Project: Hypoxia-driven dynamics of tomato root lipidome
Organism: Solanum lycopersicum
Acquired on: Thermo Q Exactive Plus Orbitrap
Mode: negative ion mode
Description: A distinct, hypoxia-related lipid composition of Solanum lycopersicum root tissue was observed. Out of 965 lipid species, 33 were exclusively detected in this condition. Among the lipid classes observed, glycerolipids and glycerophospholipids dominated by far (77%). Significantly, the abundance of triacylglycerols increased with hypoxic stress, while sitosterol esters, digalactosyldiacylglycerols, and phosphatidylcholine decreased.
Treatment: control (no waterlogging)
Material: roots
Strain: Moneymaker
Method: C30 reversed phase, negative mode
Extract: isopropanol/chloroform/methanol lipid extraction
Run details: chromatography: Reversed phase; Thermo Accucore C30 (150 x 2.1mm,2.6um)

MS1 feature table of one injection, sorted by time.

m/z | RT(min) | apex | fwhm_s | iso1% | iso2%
102.931 | 24.94 | 9.2e4 | 21 | - | -
128.927 | 24.94 | 8.3e4 | 19 | - | -
980.770 | 24.97 | 4.3e5 | 8 | 75 | 17
871.668 | 24.97 | 3.1e5 | 8 | 66 | -
854.665 | 24.97 | 3.0e5 | 8 | 49 | -
213.910 | 24.97 | 2.8e5 | 16 | 12 | -
724.647 | 24.97 | 2.5e5 | 6 | 65 | -
130.928 | 24.97 | 2.1e5 | 21 | - | -
280.898 | 24.97 | 2.0e5 | 11 | - | -
210.916 | 24.97 | 1.8e5 | 15 | - | -
161.893 | 24.97 | 1.7e5 | 19 | - | -
287.866 | 24.97 | 1.5e5 | 16 | - | -
880.680 | 24.97 | 1.2e5 | 8 | - | -
226.978 | 24.99 | 6.6e5 | 13 | - | -
162.892 | 24.99 | 4.3e5 | 18 | - | -
184.889 | 24.99 | 3.8e5 | 18 | - | -
407.169 | 24.99 | 2.5e5 | 13 | 18 | -
189.920 | 24.99 | 2.4e5 | 21 | - | -
131.914 | 24.99 | 1.9e5 | 21 | - | -
271.016 | 24.99 | 1.9e5 | 13 | - | -
197.963 | 24.99 | 1.6e5 | 10 | - | -
341.857 | 24.99 | 1.6e5 | 16 | - | -
294.950 | 24.99 | 1.6e5 | 11 | - | -
333.856 | 24.99 | 1.4e5 | 18 | - | -
180.972 | 24.99 | 1.4e5 | 15 | - | -
176.912 | 24.99 | 1.4e5 | 15 | - | -
284.867 | 24.99 | 1.3e5 | 15 | - | -
183.897 | 24.99 | 1.1e5 | 15 | - | -
106.917 | 24.99 | 9.8e4 | 140 | - | -
260.916 | 24.99 | 9.1e4 | 22 | - | -
319.873 | 24.99 | 8.8e4 | 11 | - | -
214.909 | 24.99 | 8.1e4 | 16 | - | -
289.866 | 24.99 | 8.1e4 | 16 | - | -
145.923 | 25.02 | 8.9e5 | 21 | - | -
224.880 | 25.02 | 6.8e5 | 18 | - | -
114.933 | 25.02 | 4.8e5 | 19 | - | -
188.887 | 25.02 | 4.4e5 | 18 | - | -
101.932 | 25.02 | 4.0e5 | 18 | - | -
160.892 | 25.02 | 3.4e5 | 18 | - | -
159.893 | 25.02 | 3.3e5 | 18 | - | -
156.894 | 25.02 | 3.2e5 | 18 | - | -
186.887 | 25.02 | 2.7e5 | 18 | - | -
189.888 | 25.02 | 2.7e5 | 18 | - | -
145.930 | 25.02 | 2.0e5 | 21 | - | -
643.179 | 25.02 | 1.7e5 | 13 | 59 | -
134.921 | 25.02 | 1.4e5 | 18 | - | -
193.879 | 25.02 | 1.3e5 | 16 | - | -
583.137 | 25.02 | 1.2e5 | 15 | - | -
261.134 | 25.02 | 1.2e5 | 948 | - | -
911.699 | 25.02 | 1.1e5 | 15 | - | -
899.697 | 25.02 | 9.4e4 | 6 | - | -
164.888 | 25.02 | 9.2e4 | 18 | - | -
160.990 | 25.02 | 8.8e4 | 19 | - | -
195.879 | 25.02 | 8.1e4 | 18 | - | -
190.888 | 25.05 | 6.6e5 | 18 | - | -
221.878 | 25.05 | 6.5e5 | 18 | - | -
218.877 | 25.05 | 6.3e5 | 18 | - | -
133.922 | 25.05 | 4.9e5 | 21 | - | -
258.901 | 25.05 | 4.8e5 | 18 | - | -
187.888 | 25.05 | 4.6e5 | 18 | - | -
142.928 | 25.05 | 3.6e5 | 21 | - | -
160.917 | 25.05 | 3.4e5 | 19 | - | -
192.890 | 25.05 | 2.9e5 | 18 | - | -
959.732 | 25.05 | 2.7e5 | 6 | 64 | -
200.858 | 25.05 | 2.6e5 | 18 | - | -
196.878 | 25.05 | 2.4e5 | 18 | - | -
336.856 | 25.05 | 1.8e5 | 19 | - | -
164.895 | 25.05 | 1.8e5 | 18 | - | -
170.832 | 25.05 | 1.4e5 | 11 | - | -
168.835 | 25.05 | 1.1e5 | 10 | - | -
330.857 | 25.05 | 1.1e5 | 19 | - | -
101.923 | 25.05 | 9.8e4 | 21 | - | -
299.919 | 25.05 | 9.6e4 | 18 | - | -
198.880 | 25.05 | 9.0e4 | 16 | - | -
332.855 | 25.05 | 8.7e4 | 16 | - | -
172.829 | 25.05 | 8.7e4 | 11 | - | -
192.878 | 25.05 | 8.6e4 | 18 | - | -
162.887 | 25.05 | 8.2e4 | 16 | - | -
212.849 | 25.07 | 4.7e5 | 15 | - | -
206.850 | 25.07 | 3.0e5 | 15 | - | -
210.848 | 25.07 | 2.9e5 | 16 | - | -
209.849 | 25.07 | 2.8e5 | 15 | - | -
208.848 | 25.07 | 2.1e5 | 15 | - | -
214.846 | 25.07 | 1.8e5 | 8 | - | -
740.678 | 25.07 | 1.8e5 | 8 | 46 | -
158.892 | 25.07 | 1.7e5 | 18 | - | -
214.851 | 25.07 | 1.6e5 | 18 | - | -
797.645 | 25.07 | 1.5e5 | 7 | - | -
118.935 | 25.07 | 1.4e5 | 21 | - | -
211.850 | 25.07 | 1.4e5 | 16 | - | -
334.855 | 25.07 | 1.4e5 | 18 | - | -
259.901 | 25.07 | 1.1e5 | 18 | - | -
150.889 | 25.07 | 1.1e5 | 18 | - | -
335.856 | 25.07 | 8.7e4 | 19 | - | -
136.890 | 25.10 | 5.9e5 | 18 | - | -
929.712 | 25.10 | 5.4e5 | 7 | 57 | 20
216.853 | 25.10 | 3.6e5 | 8 | - | -
135.894 | 25.10 | 2.1e5 | 16 | - | -
180.859 | 25.10 | 1.3e5 | 13 | - | -
132.899 | 25.10 | 9.3e4 | 10 | - | -
217.854 | 25.10 | 8.6e4 | 7 | - | -
721.464 | 25.13 | 2.6e5 | 7 | 82 | -
696.652 | 25.13 | 1.9e5 | 8 | 42 | -
195.991 | 25.13 | 9.6e4 | 7 | - | -
752.678 | 25.16 | 4.7e5 | 8 | 45 | -
912.702 | 25.16 | 8.8e4 | 8 | - | -
116.920 | 25.18 | 3.2e5 | 13 | - | -
146.922 | 25.21 | 3.0e5 | 26 | - | -
112.998 | 25.24 | 8.9e4 | 10 | - | -
859.667 | 25.26 | 7.9e5 | 7 | 56 | 24
239.060 | 25.26 | 2.7e5 | 7 | - | -
165.040 | 25.26 | 1.8e5 | 7 | - | -
313.079 | 25.26 | 1.7e5 | 7 | - | -
881.624 | 25.26 | 9.2e4 | 7 | - | -
223.028 | 25.26 | 9.1e4 | 5 | - | -
114.933 | 25.29 | 4.8e5 | 8 | - | -
113.023 | 25.29 | 2.4e5 | 34 | - | -
235.085 | 25.29 | 1.9e5 | 364 | - | -
928.725 | 25.32 | 8.2e5 | 6 | 66 | 22
142.928 | 25.32 | 4.1e5 | 40 | - | -
176.912 | 25.32 | 1.5e5 | 24 | - | -
118.935 | 25.32 | 1.4e5 | 42 | - | -
134.921 | 25.32 | 1.3e5 | 42 | - | -
260.916 | 25.32 | 1.1e5 | 27 | - | -
611.498 | 25.32 | 1.0e5 | 7 | 37 | -
214.909 | 25.32 | 9.9e4 | 24 | - | -
160.990 | 25.32 | 9.8e4 | 40 | - | -
118.931 | 25.32 | 9.4e4 | 44 | - | -
145.926 | 25.32 | 8.9e4 | 40 | - | -
808.665 | 25.35 | 3.0e5 | 6 | - | -
145.930 | 25.35 | 2.5e5 | 42 | - | -
131.914 | 25.35 | 2.4e5 | 40 | - | -
160.978 | 25.35 | 1.2e5 | 40 | - | -
183.897 | 25.35 | 9.5e4 | 23 | - | -
140.899 | 25.35 | 9.3e4 | 40 | - | -
708.651 | 25.35 | 8.1e4 | 10 | - | -
973.749 | 25.37 | 2.5e5 | 6 | 82 | -
762.623 | 25.37 | 1.6e5 | 6 | - | -
128.927 | 25.37 | 1.0e5 | 39 | - | -
143.898 | 25.37 | 9.8e4 | 40 | - | -
332.855 | 25.37 | 8.2e4 | 42 | - | -
187.888 | 25.40 | 6.2e5 | 40 | - | -
113.925 | 25.40 | 6.1e5 | 40 | - | -
184.889 | 25.40 | 6.0e5 | 40 | - | -
133.922 | 25.40 | 5.2e5 | 40 | - | -
156.894 | 25.40 | 4.4e5 | 40 | - | -
101.932 | 25.40 | 4.3e5 | 40 | - | -
189.888 | 25.40 | 3.7e5 | 40 | - | -
186.887 | 25.40 | 3.5e5 | 40 | - | -
407.169 | 25.40 | 2.4e5 | 24 | 24 | -
130.928 | 25.40 | 2.3e5 | 40 | - | -
200.858 | 25.40 | 2.3e5 | 36 | - | -
190.880 | 25.40 | 2.2e5 | 26 | 22 | 59
336.856 | 25.40 | 2.2e5 | 42 | - | -
112.980 | 25.40 | 1.8e5 | 24 | - | -
333.856 | 25.40 | 1.6e5 | 42 | - | -
334.855 | 25.40 | 1.4e5 | 42 | - | -
330.857 | 25.40 | 1.2e5 | 40 | - | -
161.889 | 25.40 | 1.2e5 | 24 | - | -
101.923 | 25.40 | 1.2e5 | 40 | - | -
170.832 | 25.43 | 2.2e5 | 19 | - | -
842.665 | 25.43 | 1.8e5 | 6 | 43 | -
168.835 | 25.43 | 1.4e5 | 21 | - | -
999.763 | 25.43 | 1.0e5 | 5 | - | -
172.829 | 25.43 | 1.0e5 | 19 | - | -
112.998 | 25.43 | 8.4e4 | 8 | - | -
643.179 | 25.45 | 1.0e5 | 21 | - | -
163.839 | 25.45 | 9.7e4 | 16 | - | -
112.980 | 25.48 | 1.6e5 | 39 | - | -
342.855 | 25.48 | 1.3e5 | 24 | - | -
341.858 | 25.48 | 1.2e5 | 26 | - | -
197.963 | 25.51 | 2.1e5 | 11 | - | -
280.898 | 25.51 | 1.9e5 | 11 | - | -
294.950 | 25.51 | 1.3e5 | 11 | - | -
286.865 | 25.51 | 9.6e4 | 24 | - | -
868.681 | 25.53 | 3.0e5 | 8 | 59 | -
271.016 | 25.53 | 1.9e5 | 21 | - | -
180.972 | 25.53 | 1.6e5 | 23 | - | -
944.732 | 25.53 | 1.2e5 | 8 | - | -
943.726 | 25.53 | 9.3e4 | 7 | - | -
248.849 | 25.53 | 8.0e4 | 18 | - | -
551.199 | 25.56 | 6.3e5 | 21 | 21 | -
738.662 | 25.56 | 4.9e5 | 6 | 60 | -
597.189 | 25.56 | 3.8e5 | 23 | 40 | -
228.905 | 25.56 | 3.3e5 | 24 | - | -
146.922 | 25.56 | 3.0e5 | 21 | - | -
213.910 | 25.56 | 3.0e5 | 26 | - | -
290.866 | 25.56 | 2.2e5 | 24 | - | -
210.916 | 25.56 | 1.6e5 | 24 | - | -
583.137 | 25.56 | 1.3e5 | 21 | - | -
292.868 | 25.56 | 1.0e5 | 23 | - | -
241.856 | 25.56 | 1.0e5 | 11 | - | -
319.873 | 25.56 | 8.8e4 | 10 | - | -
251.885 | 25.56 | 7.9e4 | 11 | - | -
899.699 | 25.59 | 1.9e5 | 8 | 59 | -
826.633 | 25.59 | 1.8e5 | 6 | - | -
195.879 | 25.59 | 1.5e5 | 40 | - | -
329.133 | 25.59 | 1.3e5 | 6 | - | -
127.039 | 25.59 | 8.4e4 | 29 | - | -
873.683 | 25.61 | 5.4e5 | 8 | 53 | 21
